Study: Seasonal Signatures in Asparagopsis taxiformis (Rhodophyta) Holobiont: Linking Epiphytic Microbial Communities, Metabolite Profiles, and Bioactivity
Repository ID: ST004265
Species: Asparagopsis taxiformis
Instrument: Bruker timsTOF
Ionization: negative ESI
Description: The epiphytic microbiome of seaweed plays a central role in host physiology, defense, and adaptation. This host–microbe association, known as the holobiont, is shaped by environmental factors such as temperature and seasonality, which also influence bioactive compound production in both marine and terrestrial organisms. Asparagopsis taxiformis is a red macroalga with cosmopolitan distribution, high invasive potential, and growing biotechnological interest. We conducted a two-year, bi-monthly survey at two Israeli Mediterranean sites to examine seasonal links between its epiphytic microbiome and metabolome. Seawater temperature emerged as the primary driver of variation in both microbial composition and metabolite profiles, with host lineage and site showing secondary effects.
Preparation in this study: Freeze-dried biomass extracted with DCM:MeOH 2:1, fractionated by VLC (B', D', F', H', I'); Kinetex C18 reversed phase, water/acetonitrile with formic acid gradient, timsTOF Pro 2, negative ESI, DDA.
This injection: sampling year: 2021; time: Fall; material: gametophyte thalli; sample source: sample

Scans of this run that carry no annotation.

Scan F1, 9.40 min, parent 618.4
Dominant: [618.4]
Minor: [104.6 140.9 257.7 363.2 531.4 532.4 532.4 532.4 533.4 601.5 602.5 618.5]

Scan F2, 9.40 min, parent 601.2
Dominant: [269.2]
Major: [124.9 126.9]
Minor: [126.9 270.3]
Trace: [228.6 271.3]

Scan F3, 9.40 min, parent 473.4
Dominant: [473.4]

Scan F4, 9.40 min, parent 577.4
Dominant: [577.4]
Major: [227.2 243.2 349.2]
Minor: [229.2 257.2 269.3 270.3 333.2 335.2 350.2 575.5]
Trace: [126.9 204.4 228.2 241.2 244.2 319.2 331.2]

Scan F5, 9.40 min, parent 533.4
Dominant: [473.4]
Major: [213.2 474.4]
Minor: [126.9 192.1 319.2 475.4 533.4]
Trace: [227.2 533.4]

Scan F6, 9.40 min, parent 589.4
Dominant: [589.4]
Major: [239.2 255.2 257.2 349.2]
Minor: [114.9 126.9 222.4 240.2 243.2 255.2 256.2 256.4 257.2 281.2 282.3 333.2 587.5]

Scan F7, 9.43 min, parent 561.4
Dominant: [561.4]
Major: [126.9 227.2 333.2]
Minor: [229.2 241.2 242.2 243.2 255.2 307.2 319.2 320.2 491.4 501.4]

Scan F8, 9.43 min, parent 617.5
Dominant: [363.2 531.4]
Major: [140.9 364.2 601.5 617.5]
Minor: [532.4 533.4 602.4]

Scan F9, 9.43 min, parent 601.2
Dominant: [269.2]
Major: [124.9]
Minor: [126.9 126.9 270.3]

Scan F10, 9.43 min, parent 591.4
Dominant: [257.2]
Major: [591.4]
Minor: [258.2 333.2 349.2]
Trace: [161.1 239.2 241.2 243.2 255.2 334.2 350.2 533.4 589.4]

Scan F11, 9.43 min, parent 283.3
Dominant: [282.3 283.3]

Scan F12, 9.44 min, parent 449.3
Dominant: [363.2]
Major: [433.3]
Minor: [364.2]

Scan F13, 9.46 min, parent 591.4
Dominant: [257.2]
Major: [591.4]
Minor: [258.2 333.2]
Trace: [239.2 255.2 349.2 589.4]

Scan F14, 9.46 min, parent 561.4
Dominant: [333.2 561.4]
Major: [227.2]
Minor: [126.9 241.2 319.2 321.2 321.2]
Trace: [229.2 243.2 551.1 561.4]

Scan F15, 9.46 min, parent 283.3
Dominant: [282.3 283.3]

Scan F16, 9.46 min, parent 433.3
Dominant: [433.3]
Minor: [126.9]

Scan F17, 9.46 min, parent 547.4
Dominant: [213.2 547.4]
Minor: [214.2 225.2 227.2 333.2]
Trace: [241.2 333.2 334.2]

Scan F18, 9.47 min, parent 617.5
Dominant: [363.2 601.5]
Major: [140.9 531.4 602.4 617.5]
Minor: [138.9 602.4]

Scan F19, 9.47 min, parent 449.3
Dominant: [363.2]
Major: [364.2 433.3 434.3]

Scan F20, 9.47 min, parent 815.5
Dominant: [815.5]
Minor: [113.0 126.9 813.5]

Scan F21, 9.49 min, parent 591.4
Dominant: [257.2 591.4]
Major: [349.2]
Minor: [241.2 243.2 258.2 333.2]
Trace: [242.2 244.2 334.2 350.2]

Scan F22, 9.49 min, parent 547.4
Dominant: [213.2 547.4]
Major: [227.2 333.2]
Minor: [214.2 319.2 547.4]
Trace: [213.1 219.1 333.3 469.2]

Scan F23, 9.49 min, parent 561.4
Dominant: [227.2 333.2 561.4]
Major: [239.2 319.2]
Minor: [116.9 126.9 226.2 229.2 230.1 241.2 243.2 307.2 334.2 351.2 559.4]

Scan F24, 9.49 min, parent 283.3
Dominant: [282.3 283.3]

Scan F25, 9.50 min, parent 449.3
Dominant: [363.2 433.3]
Major: [364.2 434.3]
Minor: [229.1 281.3 405.3]

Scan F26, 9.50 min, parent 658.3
Dominant: [398.2]

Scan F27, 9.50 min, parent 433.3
Dominant: [433.3]
Minor: [269.2]

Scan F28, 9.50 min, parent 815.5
Dominant: [815.5]
Minor: [255.2 281.2 813.5]

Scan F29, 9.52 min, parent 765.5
Dominant: [765.5]
Minor: [529.3]
Trace: [126.9 153.0 161.1 225.0 253.2 254.2 301.2 383.0 437.2 530.3 763.5 765.5 765.8]

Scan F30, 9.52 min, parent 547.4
Dominant: [213.2]
Major: [227.2 547.4]
Minor: [214.2 228.2 319.2 333.2]
Trace: [137.6 216.8 320.2 335.2]

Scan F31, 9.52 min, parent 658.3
Dominant: [126.9]

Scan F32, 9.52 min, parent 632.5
Dominant: [632.5]
Major: [569.2]

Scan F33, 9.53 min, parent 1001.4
Dominant: [1001.4]
Major: [591.4 592.4]
Minor: [126.9 873.5 999.3]

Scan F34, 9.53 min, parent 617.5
Dominant: [363.2 531.4 601.4]
Major: [364.2 532.4 602.4 617.5]

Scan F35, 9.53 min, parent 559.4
Dominant: [225.2 239.2 333.2]
Major: [227.2 228.2 319.2 559.4]
Minor: [126.9]

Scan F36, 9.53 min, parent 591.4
Dominant: [591.4]
Major: [257.2 349.2]
Minor: [241.2 350.2]
Trace: [137.0 155.0 161.1 211.2 241.0 242.2 243.2 255.2 258.2 259.2 331.2 333.2 482.8 533.3 589.4 589.5]

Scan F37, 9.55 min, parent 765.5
Dominant: [765.5]
Trace: [765.4]

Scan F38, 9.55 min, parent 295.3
Dominant: [295.3]

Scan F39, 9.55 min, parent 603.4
Dominant: [126.9 603.4]
Major: [126.9 253.2]
Minor: [124.9 267.2 333.2 349.2 363.2 570.4]

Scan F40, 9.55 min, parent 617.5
Dominant: [363.2 531.4 601.4]
Major: [140.9 364.2 532.4 533.4 602.5 603.5 617.5]
Minor: [365.2]

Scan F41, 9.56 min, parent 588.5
Dominant: [349.2 588.5]
Major: [241.2 255.2 281.2]
Minor: [113.0 255.2 256.2 257.2 329.3 533.4]

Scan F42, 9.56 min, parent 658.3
Dominant: [284.3]

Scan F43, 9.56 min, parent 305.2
Dominant: [219.1 289.2 305.2 305.3]
Major: [163.1]

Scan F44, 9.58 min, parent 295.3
Dominant: [295.3]

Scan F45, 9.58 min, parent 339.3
Dominant: [339.3]
Trace: [314.7]

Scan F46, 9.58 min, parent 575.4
Dominant: [333.2 575.4]
Major: [241.2]
Minor: [227.2 243.2 321.2 334.2 335.2 349.2]
Trace: [257.2 263.2]

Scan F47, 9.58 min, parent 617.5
Dominant: [363.2 531.4 601.5]
Major: [532.4 602.5]
Minor: [364.2 601.4 603.5 617.5]

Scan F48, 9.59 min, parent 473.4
Dominant: [473.4]
Major: [219.1]

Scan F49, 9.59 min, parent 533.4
Dominant: [473.4]
Major: [474.4]
Minor: [475.4]
Trace: [213.2 533.4]

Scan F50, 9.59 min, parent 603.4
Dominant: [124.9 126.9 603.4]
Major: [126.9 253.2 349.2]
Minor: [127.2 269.2 270.2 350.2 601.5]

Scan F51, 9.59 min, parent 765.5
Dominant: [765.5]
Trace: [225.0]
